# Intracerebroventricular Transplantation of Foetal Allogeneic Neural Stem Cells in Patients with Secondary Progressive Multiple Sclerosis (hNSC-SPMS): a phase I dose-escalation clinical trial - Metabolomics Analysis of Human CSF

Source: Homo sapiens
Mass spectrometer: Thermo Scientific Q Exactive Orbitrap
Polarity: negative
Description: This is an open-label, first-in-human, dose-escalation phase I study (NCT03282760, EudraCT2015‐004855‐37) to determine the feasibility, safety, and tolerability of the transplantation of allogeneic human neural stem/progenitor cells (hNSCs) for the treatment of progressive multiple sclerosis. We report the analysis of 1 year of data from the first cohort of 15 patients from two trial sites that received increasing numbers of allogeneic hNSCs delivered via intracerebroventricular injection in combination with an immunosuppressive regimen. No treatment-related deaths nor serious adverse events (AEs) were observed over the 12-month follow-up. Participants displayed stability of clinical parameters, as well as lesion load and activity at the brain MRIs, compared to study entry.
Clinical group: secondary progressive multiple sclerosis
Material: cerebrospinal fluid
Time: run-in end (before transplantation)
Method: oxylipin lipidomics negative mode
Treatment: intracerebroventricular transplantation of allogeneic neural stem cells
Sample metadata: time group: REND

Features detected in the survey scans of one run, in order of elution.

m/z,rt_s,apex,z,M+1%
297.5814,243,1.2e5,-,-
312.5062,243,8.6e4,-,-
314.6598,243,6.4e4,-,-
311.2229,243,3.7e4,-,-
647.3440,243,3.6e4,-,-
525.0414,243,3.5e4,-,-
315.6589,243,3.3e4,-,-
312.4983,243,1.5e5,-,-
223.3757,243,5.3e4,-,-
437.2907,243,3.0e4,-,-
239.4453,243,2.9e4,-,-
373.2599,243,2.7e4,-,-
744.1410,243,2.4e4,-,-
283.1378,243,5.9e4,-,-
222.6784,243,4.7e4,-,-
451.2698,243,2.7e4,-,-
259.1188,243,2.7e4,-,-
238.6722,243,2.5e4,-,-
239.1650,243,2.4e4,-,-
573.1097,243,2.1e4,-,-
495.0490,244,3.0e5,1,36
449.0433,244,1.8e5,1,33
485.0200,244,3.7e4,-,-
222.6833,244,3.0e4,-,-
541.0368,244,2.4e4,-,-
464.2373,244,2.3e4,-,-
215.0535,244,2.3e4,-,-
393.1048,244,3.3e4,-,-
385.0815,244,2.8e4,-,-
277.1810,246,1.0e5,1,23
224.0321,246,9.4e4,-,-
215.1649,246,8.3e4,-,-
371.2442,246,6.6e4,-,-
315.1811,246,4.7e4,-,-
365.0348,246,2.2e4,-,-
301.0233,246,3.1e5,-,-
425.0536,246,1.4e5,1,26
301.0059,246,1.3e5,-,-
569.1716,246,8.7e4,1,33
209.0123,246,5.3e4,-,-
367.0142,246,4.6e4,-,-
431.0328,247,2.4e5,1,35
419.0510,247,1.5e5,1,37
285.2074,247,1.4e5,1,16
315.0217,247,9.0e4,-,-
747.3760,247,8.6e4,1,53
247.1702,247,5.4e4,-,-
302.0228,247,3.9e4,-,-
307.1895,247,2.6e4,-,-
329.0735,247,4.5e4,-,-
391.2856,247,1.6e5,1,23
525.0414,247,5.6e4,1,40
315.2542,248,6.3e4,1,23
459.2730,248,2.7e4,-,-
431.3178,248,4.1e4,1,34
229.1805,248,4.0e4,-,-
300.2182,248,3.4e4,-,-
422.3278,248,3.1e4,-,-
479.2840,249,2.1e5,1,31
475.3067,249,1.7e5,1,32
497.2889,249,8.9e4,1,34
393.1510,249,5.6e4,-,-
289.9370,249,4.4e4,-,-
465.2777,249,4.3e4,-,-
315.1347,249,3.8e4,-,-
317.1066,249,3.2e4,-,-
405.1068,249,2.3e4,-,-
387.1343,249,2.2e4,-,-
277.1446,249,7.3e4,-,-
311.0630,249,5.4e4,-,-
307.1588,250,2.4e5,1,13
387.2392,250,6.6e4,1,21
499.0722,250,4.0e4,-,-
238.6724,250,2.1e4,-,-
444.9914,250,3.0e5,1,28
304.9645,250,1.8e5,-,-
423.0096,250,1.7e5,1,26
232.9244,250,8.3e4,-,-
627.0370,250,6.3e4,1,60
512.9786,250,4.8e4,-,-
350.9700,250,4.7e4,-,-
347.0115,250,3.4e4,-,-
467.0537,250,2.5e4,-,-
503.0310,251,3.0e5,1,35
513.0594,251,2.8e5,1,48
557.0858,251,7.0e4,1,52
495.0492,251,6.9e4,1,35
274.9720,251,3.6e4,-,-
434.9625,251,3.4e4,-,-
507.0286,251,3.0e4,1,45
305.9636,251,2.9e4,-,-
530.0496,251,2.8e4,-,-
380.9966,251,2.2e4,-,-
313.1815,251,4.3e4,-,-
271.2281,251,1.2e5,1,18
795.3758,252,2.7e4,1,55
134.0460,252,2.1e4,-,-
265.5984,253,4.7e4,-,-
292.9954,253,2.4e4,-,-
323.1066,253,1.8e5,1,10
377.1619,253,7.0e4,-,-
401.1229,253,6.3e4,-,-
365.0734,253,5.8e4,-,-
479.1075,253,4.8e4,1,27
553.2851,253,3.2e4,-,-
350.1253,253,3.0e4,-,-
469.1104,253,2.1e4,-,-
531.3032,253,2.1e4,-,-
425.0536,253,2.5e5,1,31
435.0821,253,9.5e4,1,32
302.0227,253,4.9e4,-,-
367.0142,253,3.6e4,-,-
227.0039,253,3.3e4,-,-
264.6946,253,2.5e4,-,-
429.0476,253,2.1e4,-,-
499.0722,254,2.4e5,1,39
365.1405,254,2.1e5,1,21
291.0162,254,1.2e5,-,-
349.0554,254,1.2e5,-,-
283.0859,254,9.6e4,-,-
223.3760,254,8.7e4,-,-
240.0639,254,8.4e4,-,-
226.9867,254,8.3e4,-,-
222.6831,254,6.9e4,-,-
233.0281,254,5.9e4,-,-
351.0521,254,5.9e4,-,-
355.1117,254,5.1e4,-,-
226.0067,254,4.1e4,-,-
303.9887,254,3.9e4,-,-
439.0539,254,3.4e4,-,-
183.0108,254,2.9e4,-,-
319.1227,254,2.9e4,-,-
206.9965,254,2.6e4,-,-
269.0344,254,2.5e4,-,-
168.0658,254,2.3e4,-,-
381.0536,254,2.3e4,-,-
357.1088,254,2.1e4,-,-
202.9391,254,2.1e4,-,-
451.2292,254,2.8e4,-,-
575.0704,254,2.5e4,-,-
173.0298,254,2.3e4,-,-
433.1284,254,2.1e4,-,-
383.2417,254,1.6e5,1,22
222.6787,254,6.4e4,-,-
249.9782,254,4.0e4,-,-
373.2129,254,3.5e4,-,-
351.2310,254,2.4e4,-,-
243.1967,255,4.0e4,-,-
517.0312,255,2.2e4,-,-
559.3855,255,7.3e4,1,31
284.9744,256,5.9e4,-,-
445.0850,256,3.2e5,1,31
509.1007,256,1.4e5,1,42
463.0958,256,1.3e5,1,34
313.2386,256,6.2e4,1,21
553.1274,256,4.8e4,1,51
321.1745,256,3.7e4,-,-
130.9825,256,2.1e4,-,-
393.1049,257,3.0e4,-,-
357.0141,257,1.4e5,-,-
375.0249,257,1.2e5,1,25
409.0221,257,8.3e4,1,22
573.0266,257,7.7e4,1,50
377.0387,257,5.2e4,-,-
441.0332,257,3.8e4,-,-
595.0090,257,3.3e4,-,-
509.0098,257,3.3e4,-,-
365.2311,257,2.7e4,-,-
204.9399,257,2.3e4,-,-
391.2705,257,2.1e4,-,-
297.2437,257,2.6e5,1,20
436.9707,257,9.0e4,1,37
311.2230,257,5.3e4,-,-
562.9977,257,4.7e4,1,40
346.9202,257,2.5e4,-,-
359.0112,257,2.1e4,-,-
167.0193,258,2.7e5,-,-
485.0203,258,6.3e4,1,37
277.1843,258,5.1e4,-,-
299.2231,258,5.0e4,-,-
195.0144,258,4.2e4,-,-
499.0207,258,2.7e4,-,-
168.0189,258,2.2e4,-,-
379.1436,258,2.2e4,-,-
307.0472,258,5.7e4,-,-
365.0348,258,3.5e4,-,-
256.2362,258,2.5e4,-,-
404.3382,259,3.7e4,-,-
479.0176,259,3.0e4,-,-
433.0122,259,3.4e4,-,-
283.9943,259,2.2e4,-,-
300.0256,260,3.3e5,-,-
415.3180,260,3.0e5,1,26
425.0538,260,7.8e4,-,-
381.0539,260,6.4e4,-,-
525.0415,260,5.0e4,1,39
363.0770,260,3.5e4,-,-
292.9952,260,3.2e4,-,-
415.0037,260,2.8e4,-,-
405.2884,260,2.6e4,-,-
107.0237,260,2.4e4,-,-
541.0370,260,2.2e4,-,-
434.9914,260,2.1e4,-,-
301.0233,260,2.5e5,-,-
317.0714,260,1.8e5,-,-
313.6560,260,1.7e5,-,-
312.4973,260,1.4e5,-,-
627.1647,260,1.3e5,1,59
269.0341,260,1.2e5,-,-
387.0973,260,1.2e5,-,-
211.0459,260,7.9e4,-,-
242.0377,260,6.6e4,-,-
403.1107,260,6.5e4,1,28
427.0497,260,5.1e4,-,-
519.1033,260,4.7e4,-,-
243.0356,260,4.6e4,-,-
558.0177,260,4.2e4,-,-
353.0487,260,3.7e4,-,-
472.3395,260,3.5e4,-,-
315.6586,260,3.0e4,-,-
416.0021,260,2.9e4,-,-
382.0535,260,2.9e4,-,-
413.0029,260,2.8e4,-,-
479.1083,260,2.7e4,-,-
295.2283,260,2.4e4,-,-
595.1212,260,2.4e4,-,-
463.0593,260,1.4e5,1,35
313.6638,260,5.0e4,-,-
458.0011,260,2.7e4,-,-
517.0461,261,7.6e4,1,44
459.0072,261,7.5e4,1,30
248.9603,261,4.8e4,-,-
437.0249,261,4.0e4,-,-
318.9801,261,3.5e4,-,-
527.0753,261,3.2e4,-,-
127.0389,261,2.4e4,-,-
409.2728,261,1.1e5,-,-
299.2588,261,4.5e4,-,-
411.2699,261,2.8e4,-,-
456.3448,261,2.5e4,-,-
521.0829,262,2.6e5,1,42
585.0990,262,1.2e5,1,45
575.0704,262,8.4e4,1,43
449.0614,262,4.6e4,-,-
315.0578,262,4.1e4,-,-
326.1875,262,3.2e4,-,-
567.0884,262,2.9e4,-,-
629.1262,262,2.4e4,-,-
785.5069,262,2.1e4,-,-
448.0645,262,8.4e4,-,-
367.0142,262,3.0e4,-,-
409.2542,262,3.2e4,-,-
407.2573,263,1.2e5,-,-
377.2731,263,2.9e5,-,-
165.8153,263,2.0e5,-,-
477.1289,263,1.1e5,-,-
212.0453,263,1.1e5,-,-
377.1615,263,1.0e5,-,-
153.0020,264,2.4e5,-,-
166.2628,264,2.1e5,-,-
224.0314,264,1.8e5,-,-
301.0058,264,1.6e5,-,-
166.8111,264,1.4e5,-,-
213.0426,264,1.4e5,-,-
632.0365,264,1.3e5,-,-
164.5870,264,1.3e5,-,-
358.9932,264,1.2e5,-,-
150.8115,264,8.9e4,-,-
213.0248,264,8.8e4,-,-
151.9873,264,8.7e4,-,-
141.0658,264,6.7e4,-,-
374.0624,264,6.5e4,-,-
133.9847,264,3.2e5,-,-
357.0137,264,2.7e5,1,33
427.0676,264,2.1e5,-,-
168.0187,264,1.8e5,-,-
152.9671,264,1.4e5,-,-
165.8180,264,1.4e5,-,-
193.0352,264,1.4e5,-,-
233.0280,264,1.2e5,-,-
409.0217,264,1.1e5,-,-
165.6592,264,8.5e4,-,-
178.0977,264,7.1e4,-,-
730.1793,264,6.8e4,-,-
165.4930,264,6.6e4,-,-
393.1048,264,5.9e4,-,-
138.0549,264,4.4e4,-,-
179.0192,264,1.5e5,-,-
378.2765,264,9.8e4,-,-
323.1685,264,9.2e4,-,-
487.0221,264,8.4e4,-,-
165.5556,264,7.8e4,-,-
505.0514,264,6.6e4,-,-
456.0723,264,5.4e4,-,-
511.1159,264,4.3e4,-,-
240.0636,264,1.3e5,-,-
136.9720,264,9.7e4,-,-
185.1176,264,9.1e4,-,-
195.0145,264,8.4e4,-,-
166.7750,264,8.3e4,-,-
132.9762,264,7.7e4,-,-
291.1603,265,1.4e5,-,-
455.0724,265,9.7e4,-,-
532.0198,265,9.0e4,-,-
218.9818,265,7.7e4,-,-
221.1543,265,1.9e5,-,-
422.1905,265,1.6e5,-,-
465.1104,265,6.4e4,-,-
137.0264,265,1.7e5,-,-
349.2361,265,6.7e4,-,-
451.0227,265,5.2e4,-,-
323.2205,265,4.7e4,-,-
411.1580,265,4.1e4,-,-
169.0969,265,2.9e4,-,-
250.1447,266,1.7e5,-,-
313.1749,266,1.4e5,-,-
159.8928,266,5.6e4,-,-
729.3654,266,5.2e4,-,-
216.1237,266,4.4e4,-,-
499.0725,266,3.7e4,-,-
159.9776,266,3.0e4,-,-
376.0419,266,1.8e5,-,-
123.0552,266,5.4e4,-,-
162.8927,266,5.1e4,-,-
311.7422,266,4.4e4,-,-
315.0581,266,4.2e4,-,-
409.2724,266,4.1e4,-,-
411.0192,266,4.1e4,-,-
359.0114,266,3.3e4,-,-
146.9224,266,3.0e4,-,-
645.0662,266,2.5e5,1,53
635.0372,266,1.2e5,-,-
523.0617,266,1.0e5,1,53
637.0354,266,9.0e4,-,-
636.0371,266,8.9e4,-,-
137.0709,267,5.7e4,-,-
105.0445,267,3.2e4,-,-
369.1270,267,1.1e5,-,-
347.1506,267,9.6e4,-,-
659.0270,267,7.3e4,-,-
483.0597,267,9.5e4,-,-
534.9658,267,5.2e4,-,-
491.0005,268,3.2e5,1,50
388.2805,268,2.8e5,-,-
388.2703,268,1.5e5,-,-
102.9554,268,9.0e4,-,-
469.0441,268,8.8e4,-,-
284.9920,268,5.9e4,-,-
669.2479,268,5.8e4,-,-
431.1240,268,5.7e4,-,-
349.0087,268,5.6e4,-,-
530.0036,268,5.2e4,-,-
453.0377,268,3.2e5,-,-
319.0334,268,3.2e5,1,20
232.9245,268,2.9e5,-,-
347.0115,268,2.8e5,-,-
539.0942,268,2.5e5,1,53
503.0692,268,2.4e5,1,34
350.9706,268,2.4e5,-,-
452.0723,268,2.3e5,1,34
465.0555,268,2.2e5,1,32
477.0932,268,2.2e5,-,-
761.1508,268,2.0e5,1,75
465.0923,268,2.0e5,1,38
689.1113,268,2.0e5,1,58
527.0199,268,1.4e5,-,-
634.0150,268,1.3e5,-,-
305.9639,268,1.2e5,-,-
507.1391,268,1.2e5,1,34
488.1080,268,1.1e5,1,40
717.1055,268,1.1e5,1,74
363.0424,268,1.1e5,-,-
487.0541,268,1.1e5,-,-
306.9614,268,1.1e5,-,-
525.0393,268,9.2e4,-,-
302.9852,268,8.4e4,-,-
583.4328,268,8.2e4,-,-
287.0444,268,7.5e4,-,-
667.0478,268,7.5e4,1,65
473.0298,268,7.3e4,-,-
443.0125,268,7.1e4,-,-
405.0884,268,6.8e4,-,-
519.1400,268,5.9e4,-,-
233.9238,268,5.2e4,-,-
503.0494,268,4.8e4,-,-
215.0045,268,4.0e4,-,-
208.9751,268,2.2e5,-,-
274.9717,268,1.9e5,-,-
301.0059,268,1.7e5,-,-
226.9864,268,1.6e5,-,-
491.0899,268,1.3e5,-,-
417.0709,268,1.2e5,-,-
478.0905,268,1.1e5,-,-
266.9627,268,6.9e4,-,-
507.1038,268,6.9e4,-,-
493.9980,268,6.6e4,-,-
348.0102,268,5.5e4,-,-
641.1078,268,5.3e4,-,-
465.0741,268,4.8e4,-,-
342.9603,268,4.1e4,-,-
